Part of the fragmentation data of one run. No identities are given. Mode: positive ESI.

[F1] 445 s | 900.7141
82.9564 16
91.0526 26
95.0842 25
107.0519 25
107.0830 16
109.1017 25
115.0714 16
129.0950 17
130.0822 16
143.0144 37
144.0116 23
147.1153 28
151.1524 23
153.1400 18
163.1109 18
163.1465 59
171.1611 15
173.1306 21
175.1483 100
181.1562 25
193.1564 29
209.1575 23
210.1463 17
219.1727 21
228.1894 53
240.1566 15
244.1859 19
245.1725 21
384.3063 17
415.1739 18
537.3839 51
538.3966 19
563.2051 23
675.3467 18
772.4601 19
772.5915 16

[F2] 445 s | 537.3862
123.1202 1
137.0542 1
144.1526 1
145.0079 1
173.0862 1
175.1289 1
177.1577 1
216.9904 1
232.0978 1
232.2525 1
261.0550 1
261.1837 1
264.2841 1
286.2227 1
296.8767 1
303.1026 1
320.8580 1
327.0232 1
328.1652 1
362.0351 1
368.1772 1
369.2029 3
370.2125 1
371.2065 1
386.2128 1
391.7675 1
401.4430 1
411.0792 1
425.8973 1
460.1071 1
495.8705 1
498.4668 1
500.6021 1
506.8875 1
524.3187 1
537.3919 100

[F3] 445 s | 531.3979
89.0006 10
104.9994 100
106.0083 6
106.9980 7
113.1345 6
115.0224 15
119.0162 7
121.1023 7
134.0945 6
137.0772 6
143.0149 68
144.0116 8
159.0087 7
161.0283 7
193.1604 6
216.9920 7
217.1869 10
236.1513 7
238.1344 6
286.1318 7
373.4318 6
388.7988 8
455.3208 6
510.5147 5
512.5116 7
516.5632 7
529.2798 9
529.3632 35

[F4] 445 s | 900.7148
95.0821 38
97.1022 37
107.0453 38
109.0584 42
111.0798 36
121.0836 39
125.0966 62
127.8693 37
143.0137 100
149.0518 37
151.1490 39
159.1160 41
163.1077 87
163.1519 57
181.1421 39
184.1666 37
193.1504 62
201.0881 37
205.1216 37
219.1739 39
227.1798 45
227.2775 50
261.2577 36
280.1736 44
304.1430 41
383.3145 64
413.0994 44
537.3921 92
538.4042 70
539.5220 38
563.2263 53
564.2399 50
620.2764 59
676.3265 40
712.2500 46
823.3793 41

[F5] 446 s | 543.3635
48.0334 48
86.8999 57
96.0869 46
111.1133 48
124.9890 51
132.9261 45
133.0294 49
133.0960 45
135.0758 57
162.0240 45
162.9356 82
164.8689 45
164.9558 46
180.9412 70
182.9357 76
200.9921 54
203.1963 46
204.9592 55
206.1892 46
216.9875 59
225.1700 54
227.9952 52
231.0029 70
245.0104 48
278.1649 46
283.2437 46
300.0953 46
303.0905 46
332.1035 47
334.2142 47
383.3744 68
419.3773 58
509.1664 51
540.4056 60
541.3916 66
541.4279 100

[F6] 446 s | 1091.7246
111.1217 8
123.1202 4
167.1796 4
240.9597 30
241.9707 5
242.9573 16
326.2246 4
329.2080 6
384.7591 4
409.1456 61
410.1463 5
411.1431 24
413.1269 5
435.3455 4
456.1493 4
516.4230 5
517.4955 4
537.3958 12
540.3729 4
550.2076 4
573.3746 5
577.3306 100
578.0652 4
578.3365 38
579.3309 69
580.3353 22
581.3345 5
582.3372 7

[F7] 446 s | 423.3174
95.0945 44
107.0886 64
147.1190 68
148.1202 44
155.0797 43
156.0901 60
162.1355 73
163.1483 71
166.9044 60
171.0778 16
171.0960 41
173.0647 57
189.1565 52
211.8985 84
225.1222 52
225.9831 45
226.1447 71
227.1725 57
239.1768 40
240.1597 43
258.1272 79
260.8975 36
266.2356 37
271.1260 72
276.0378 49
295.1679 52
298.2397 37
323.2333 9
339.1519 43
392.2089 57
402.0973 52
407.2901 100
408.2994 48
409.2289 77
421.2379 64
421.2993 64

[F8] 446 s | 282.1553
66.0897 12
91.0565 12
92.0478 16
103.0533 17
105.0701 29
106.0511 12
107.0490 40
108.0714 13
114.0532 12
115.0523 12
116.0708 14
119.0873 19
120.0548 62
135.0773 17
142.0575 12
144.1624 12
145.0990 14
155.0658 18
163.1131 21
169.0638 15
170.0941 19
180.0814 19
181.0802 17
183.0630 71
183.9265 12
184.0628 16
192.8648 12
196.0741 19
197.0857 15
198.0995 15
212.1401 12
222.1431 14
223.0964 14
226.0956 100
227.1020 44
266.1397 17

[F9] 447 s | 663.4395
121.0618 6
148.0986 6
208.9826 6
221.1415 6
236.9476 6
269.1310 8
289.0956 10
289.1366 7
290.1111 6
327.0711 6
345.1609 22
346.1663 9
351.3676 6
367.2007 8
383.1388 13
401.2375 11
439.1419 6
439.2043 24
441.8865 7
450.8771 7
495.2594 50
496.2717 37
550.3719 7
551.3252 100
552.3281 58
553.3411 9
607.3914 81
608.3930 23
609.3947 7
610.4092 8
661.2616 7
661.4313 7
661.4764 8
661.4894 9
661.9330 6
663.4464 41

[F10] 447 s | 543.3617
73.9753 42
117.0916 37
134.9373 44
147.0686 40
147.1168 36
162.9351 100
164.9331 67
167.0384 44
175.1107 47
180.9464 62
202.9775 44
218.9962 66
220.9751 64
231.0038 45
233.0137 44
235.9560 37
243.1180 61
252.9984 44
263.0370 36
268.9351 36
301.0655 36
305.2692 40
329.1092 72
331.1225 67
332.1221 51
339.2037 42
387.3878 40
403.1396 73
404.1440 52
488.2376 36
516.1434 47
539.8557 48
540.3903 56
541.3954 63
541.4488 56
541.8322 44

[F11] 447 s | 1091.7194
78.0865 5
109.1004 4
115.0118 6
143.0175 9
181.2023 5
191.1824 5
197.7856 4
237.9874 5
240.9570 28
241.9680 7
242.9579 22
243.9753 4
274.1071 5
295.9348 6
310.9148 5
329.2079 5
409.1459 34
410.1454 15
411.1452 18
425.4116 5
437.9456 4
498.2809 4
518.5020 4
537.3938 12
547.5645 5
551.2781 4
571.2186 5
577.2258 5
577.3304 100
578.3338 35
579.3333 75
580.3323 12
580.4030 7
580.4541 6
581.3226 8
1087.7595 4

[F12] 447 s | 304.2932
91.0531 29
117.0701 23
155.0056 20
159.1062 19
160.9872 8
162.9351 23
165.9674 22
171.0989 21
180.9505 23
181.1031 23
182.0848 22
182.9641 17
196.1125 26
212.2348 100
216.9585 22
230.1472 17
230.1597 20
230.1948 21
231.1561 17
246.1889 62
247.2005 15
250.1162 16
286.1491 16
287.1466 15
302.2423 34
304.2949 36

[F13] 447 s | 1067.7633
105.0010 23
109.0981 19
143.0186 21
161.1186 22
174.1244 21
185.1378 29
202.1001 24
214.9111 21
229.1631 19
261.2581 24
273.1902 19
319.3451 23
354.3024 21
405.9947 19
409.3705 19
410.4465 19
421.4756 21
497.5170 20
501.3958 20
537.3951 100
537.4582 35
538.3942 34
538.4554 19
539.3773 26
548.3193 24
551.4094 42
552.3301 40
552.4180 22
553.3627 70
554.3684 51
555.3784 26
556.4730 20
577.0416 22
607.4093 23
744.2170 19
1002.4237 19

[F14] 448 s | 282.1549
103.0515 10
105.0701 23
106.0488 7
107.0495 25
118.0639 8
119.0860 25
120.0558 48
120.0961 11
121.0630 12
122.0692 7
123.0817 17
129.0663 9
132.0809 9
133.0689 10
135.0816 22
147.0766 9
152.0607 10
154.0642 15
155.0718 17
158.1487 8
163.1122 11
171.1013 8
180.0795 13
181.0791 9
183.0667 27
194.0957 11
196.0825 16
198.0966 8
209.0952 10
223.1246 9
224.1059 15
226.0983 100
227.0990 16
239.1381 9
253.1093 7
266.1296 9

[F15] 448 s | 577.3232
119.8931 19
124.0541 27
145.0240 21
163.1385 20
168.9371 47
183.1904 18
188.9543 18
198.9322 15
199.1428 19
213.2570 18
222.9523 15
224.9404 18
240.9557 100
241.9587 21
242.9606 54
243.9644 16
244.9463 15
253.1600 19
262.1178 23
289.1366 25
347.9584 30
404.9448 21
409.1468 15
410.1196 15
410.1650 26
430.2780 16
475.4194 16
536.3883 17
539.3981 15
563.5099 16
574.4007 22
574.5391 27
575.2884 19
575.3600 14
575.4023 29
575.5089 28

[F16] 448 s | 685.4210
171.0989 16
171.1250 15
173.0779 13
219.1835 10
229.1120 10
268.1947 11
283.2676 15
293.2327 11
304.2234 9
325.2625 10
335.0996 9
355.0860 10
379.1971 9
403.3083 12
411.2090 9
412.2066 12
420.7977 9
423.1937 13
457.2325 12
500.4560 11
537.3614 11
538.3926 19
539.3796 11
554.2123 9
565.4713 12
584.9722 12
593.2379 16
596.3057 12
619.3980 12
629.3973 20
641.9250 12
664.7621 16
682.3195 12
682.4235 11
683.4482 12
685.4305 100

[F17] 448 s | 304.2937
91.0509 30
116.9302 45
120.0762 29
124.1251 36
146.9359 19
162.9326 25
162.9910 37
171.1146 29
176.1421 20
194.9241 25
202.9641 25
204.1710 33
212.2371 74
213.2461 35
213.8591 31
216.1335 29
217.9476 17
218.8772 22
221.0975 27
230.1589 62
231.1375 38
231.1488 31
232.1831 26
233.1729 26
244.1121 19
246.1816 69
247.1825 36
258.1244 26
259.1487 16
262.1275 34
273.1623 41
279.1622 26
287.1466 26
287.2208 26
301.1830 39
302.2460 100

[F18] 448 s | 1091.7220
115.0225 4
119.0837 4
124.9271 5
143.0149 5
196.2129 4
205.1904 5
234.7591 5
240.9593 22
242.9584 15
310.9324 4
321.1831 5
322.1827 4
329.2115 5
367.1016 5
398.1723 4
409.1473 29
410.1466 8
411.1411 18
412.1426 10
413.1384 5
419.2883 4
422.3138 4
434.2838 4
451.3972 4
459.2032 4
537.3947 7
538.3816 5
571.3852 4
577.0274 4
577.2169 6
577.3328 100
577.7975 5
578.3384 35
579.3314 66
580.3368 19
581.3226 9

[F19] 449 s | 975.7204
104.9981 21
137.1380 29
143.0160 38
149.1299 19
161.0276 33
163.1435 18
166.1700 17
179.1771 21
181.0282 24
207.1194 20
243.2111 20
278.1721 19
299.2655 22
314.2036 17
329.2111 21
391.2287 24
409.3464 22
423.4107 26
425.4292 18
427.4051 21
439.2379 17
443.4213 21
458.4272 19
460.3256 21
465.4472 25
467.3858 22
483.2938 18
537.3837 44
537.4399 19
538.3925 20
633.2856 18
714.5144 25
957.7236 100
958.7238 51
959.7279 28
971.6900 19

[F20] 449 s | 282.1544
75.8826 35
105.0450 42
105.0671 36
107.0469 80
108.0507 34
117.1067 34
118.0650 36
119.0815 31
123.0789 44
124.0807 39
129.0402 42
131.0695 32
133.0755 31
142.0765 38
149.0302 43
152.0608 37
155.0718 35
159.0786 33
161.0870 45
163.1104 48
168.0715 56
180.0947 47
182.0916 56
183.0644 78
183.1095 42
184.1101 33
197.0780 36
197.1225 43
210.1207 40
210.1524 33
225.1418 33
225.9864 34
226.1014 100
252.1633 34
267.1298 33
282.1554 39

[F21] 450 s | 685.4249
95.1334 50
111.0422 72
117.0941 46
157.0564 58
157.1165 60
202.0689 47
207.0248 56
223.1587 71
247.2068 38
249.1445 45
264.0935 47
289.0079 47
292.2109 67
330.1155 58
349.2552 46
379.1891 47
411.3784 44
428.2441 41
445.2567 50
459.8430 38
481.4532 47
495.2642 40
517.2336 47
522.2113 37
537.3804 100
538.4079 81
573.9570 38
576.8599 47
584.8035 38
599.5128 38
623.4962 41
631.3884 47
663.4539 62
668.4464 47
683.1253 53
683.4474 56

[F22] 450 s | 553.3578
97.1023 36
111.1093 37
116.0665 31
134.0900 49
137.1310 31
149.1274 50
158.1060 37
170.0902 30
174.1191 31
225.0448 51
255.2098 40
280.1573 39
283.1302 37
289.2516 37
297.2647 38
297.3265 35
298.3472 40
299.3553 38
333.2039 45
344.2480 40
354.1638 34
376.2724 31
415.0562 38
437.4125 38
439.5339 36
504.3460 33
511.2994 34
512.2736 38
512.3068 39
513.4360 31
515.1715 39
537.3658 38
550.4651 46
550.6249 98
551.6260 44
551.6541 100

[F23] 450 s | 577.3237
91.0527 24
109.1105 29
140.9376 25
143.0151 28
152.1492 23
159.1062 21
168.9375 41
169.1036 26
170.9427 19
175.1528 36
178.8335 25
186.9457 20
188.9478 25
189.1270 19
206.1208 19
219.1068 24
222.9923 19
240.1940 21
240.9604 100
242.9577 29
243.9566 19
277.2101 22
300.6856 19
307.1673 20
350.1411 22
357.3473 24
366.6668 20
381.8176 21
409.1424 80
410.1382 32
411.1422 20
427.2609 25
475.4105 20
511.2667 24
539.4302 27
574.4128 23

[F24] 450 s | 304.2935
84.9260 56
91.0508 59
104.9960 44
106.0736 14
118.9251 49
120.0740 46
134.9395 15
144.9401 59
146.0589 43
150.0890 47
151.0244 56
183.1041 32
187.8150 38
204.1624 18
209.1121 34
212.2376 100
213.1465 12
217.1344 44
230.1796 53
231.1591 29
246.1816 44
249.1319 45
249.9557 56
258.1787 33
259.1871 45
267.1786 27
270.3175 75
273.2104 59
275.1357 38
276.1407 45
280.7906 5
286.2144 40
287.2285 45
302.0816 49
302.2435 74
304.2952 34

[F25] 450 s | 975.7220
123.0121 18
123.1149 21
137.0867 20
142.1144 20
143.0147 50
177.1182 18
205.1960 21
245.2297 17
248.0304 17
261.2612 19
284.2365 18
298.7663 18
314.1026 35
329.2126 20
370.3463 16
394.1985 17
403.2391 36
404.2640 17
430.2613 17
447.3634 20
452.2432 18
458.3290 18
459.3199 18
463.2553 16
465.4484 18
538.3990 36
539.3932 18
711.2883 21
772.5372 19
860.4844 19
934.1503 19
935.5074 18
957.7217 39
958.7407 43
960.7098 38
975.7352 100

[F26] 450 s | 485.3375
96.0988 37
97.0984 30
121.0640 31
129.0674 32
132.0694 42
133.0870 35
143.0580 31
146.1118 44
147.1120 41
149.1274 31
159.1263 48
161.1034 33
161.1311 29
174.1454 30
177.1574 75
188.1834 50
191.1768 33
200.1129 32
205.1961 32
222.9893 37
243.9659 33
257.1818 30
285.2575 40
286.2097 34
287.2173 35
312.1654 34
321.1291 100
366.8536 32
373.2592 33
377.1814 36
380.8537 33
411.2250 37
443.2808 30
469.4576 35
482.4669 31
483.3617 48

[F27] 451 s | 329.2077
115.0181 21
118.0109 21
134.0969 21
134.9398 63
134.9696 21
136.9416 29
137.0914 25
146.8706 19
148.9233 21
152.9408 21
153.0220 20
158.9707 22
162.9372 80
164.9371 22
167.0383 20
175.0347 24
180.9431 100
181.9236 19
182.9614 20
190.9705 28
193.0832 23
199.0528 26
202.9684 22
204.9480 19
218.9842 29
222.9824 20
230.9987 20
232.9884 21
234.9511 20
238.9801 26
240.2649 21
246.1469 20
269.2027 22
271.0969 25
275.1230 22
327.2673 23

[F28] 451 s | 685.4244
107.0949 12
117.0937 16
173.0728 13
175.1291 12
203.1086 13
211.0594 11
211.1606 13
217.0698 13
257.1371 9
259.1101 14
293.1473 12
312.2955 8
314.2719 9
342.2751 11
367.1472 10
371.1741 10
371.7533 12
373.3553 10
402.1138 12
435.1218 10
435.2298 9
505.0972 10
511.0101 9
517.2227 13
537.3795 36
539.4090 12
565.5052 11
621.4055 9
629.4594 10
630.3683 10
646.4865 9
657.3619 10
677.4614 9
683.4268 10
683.7809 12
685.4268 100

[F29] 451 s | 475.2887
95.0849 5
96.0519 5
109.1006 6
121.0968 7
123.0850 5
129.0696 6
133.1054 6
135.1107 5
145.1031 5
147.1183 10
152.1492 5
153.0023 5
159.1137 7
161.1337 6
162.8309 6
163.1511 5
166.0853 6
197.1227 6
202.1538 6
233.0221 6
235.2288 5
251.0461 100
252.0486 14
269.0558 5
269.1602 6
295.1717 5
307.1083 32
307.3034 5
307.9527 5
308.1147 7
309.1253 5
321.2472 5
363.1712 22
364.1861 7
473.3669 7
473.4032 9

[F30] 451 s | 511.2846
89.0033 10
105.0002 16
115.0199 25
133.0321 9
140.8549 4
143.0154 100
161.0251 8
229.1544 5
275.1120 6
276.1215 5
481.2823 5
511.2904 10

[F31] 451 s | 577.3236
110.0982 22
121.0968 20
124.9268 17
133.9218 19
137.1380 19
143.0178 17
163.1435 19
168.9370 31
170.9375 20
171.0702 16
179.1077 15
197.0808 19
197.1535 19
199.1511 16
208.0768 15
218.1474 21
222.9446 35
224.9491 17
236.1057 17
240.9557 100
242.9610 42
243.9534 18
248.9528 19
254.1457 16
266.1190 16
296.0854 17
397.2473 17
409.1436 42
410.1699 21
411.1427 20
505.3164 16
535.4112 17
566.5991 16
574.8919 25
575.3508 16
577.3294 46

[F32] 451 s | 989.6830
115.0183 4
143.0155 27
251.0490 16
307.1076 34
308.1122 6
329.2125 13
330.2148 7
363.1709 100
364.1743 28
365.1813 5
419.2328 54
420.2351 17
475.2955 15
476.2984 10
519.2618 4
537.3934 9

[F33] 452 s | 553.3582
103.9524 17
111.1156 23
121.1012 23
163.8153 18
167.0846 16
171.0312 24
175.1528 18
178.1687 18
194.0857 17
201.0403 18
223.1557 19
226.0881 18
230.1554 20
242.0824 23
242.1599 21
251.0382 18
275.1168 20
285.1163 19
286.2466 20
296.1093 19
298.3495 39
299.0691 21
313.3868 23
313.8204 23
314.2789 17
341.3147 18
368.3992 22
385.1423 19
441.2386 18
455.3680 30
496.9354 19
511.2980 100
512.2927 33
550.6293 35
551.3926 17
551.6226 61

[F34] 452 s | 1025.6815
115.0194 4
143.0182 10
329.2128 6
511.2953 15
512.2993 11
537.3922 100
538.3989 39
539.3994 6

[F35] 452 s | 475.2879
175.0166 10
251.0463 100
252.0502 20
307.1097 38
308.1139 9
363.1707 22
364.1764 7

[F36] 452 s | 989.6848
115.0200 8
143.0156 26
145.0132 4
161.0250 5
251.0471 11
307.1092 45
308.1133 10
329.2136 17
363.1708 100
364.1750 29
419.2330 48
420.2351 10
475.2964 28
476.3015 8
537.3898 5

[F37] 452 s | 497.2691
109.0948 32
109.1210 27
121.0991 32
159.1088 32
163.1541 34
173.1043 28
190.1628 32
201.1561 26
224.1441 25
244.7220 38
246.2251 30
254.2156 39
283.1805 29
283.2442 30
297.1242 28
299.3550 32
300.2269 27
308.1170 34
318.7834 27
330.3074 29
336.8106 32
368.8770 30
381.3318 26
385.1325 33
385.1659 30
411.1283 31
411.7016 30
422.1870 27
441.2091 100
441.2592 33
441.9702 28
442.2150 66
443.2390 26
493.4941 28
495.2466 30
495.4238 35

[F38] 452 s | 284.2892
100.0746 7
102.0897 9
116.1051 11
127.1121 9
131.0741 7
131.1311 9
133.1514 6
146.0301 7
169.0838 10
171.1041 10
173.1252 9
174.9975 10
180.0894 9
181.0603 12
185.1243 22
186.1358 9
186.1906 10
189.8719 10
197.1231 8
199.1512 13
200.0961 11
203.8554 12
209.1352 8
210.1294 6
214.2231 8
217.8565 9
225.0748 9
226.0732 9
228.2361 11
229.1451 10
230.0378 9
230.1133 10
270.1180 12
273.1491 6
282.2321 9
284.2915 100

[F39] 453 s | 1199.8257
537.3927 100
538.3982 36
539.3953 13
685.4309 14
686.4313 9

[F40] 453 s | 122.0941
77.9511 58
92.0507 43
106.0593 53
107.0716 100
108.0652 21
122.0933 45

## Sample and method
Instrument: maXis
Preparation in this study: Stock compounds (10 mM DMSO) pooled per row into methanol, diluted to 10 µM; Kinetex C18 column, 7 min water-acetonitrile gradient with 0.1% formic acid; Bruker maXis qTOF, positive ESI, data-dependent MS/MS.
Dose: 10 µM
Run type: standard
Extract: methanol
Project: NIH Pharmacologically Active Library
Repository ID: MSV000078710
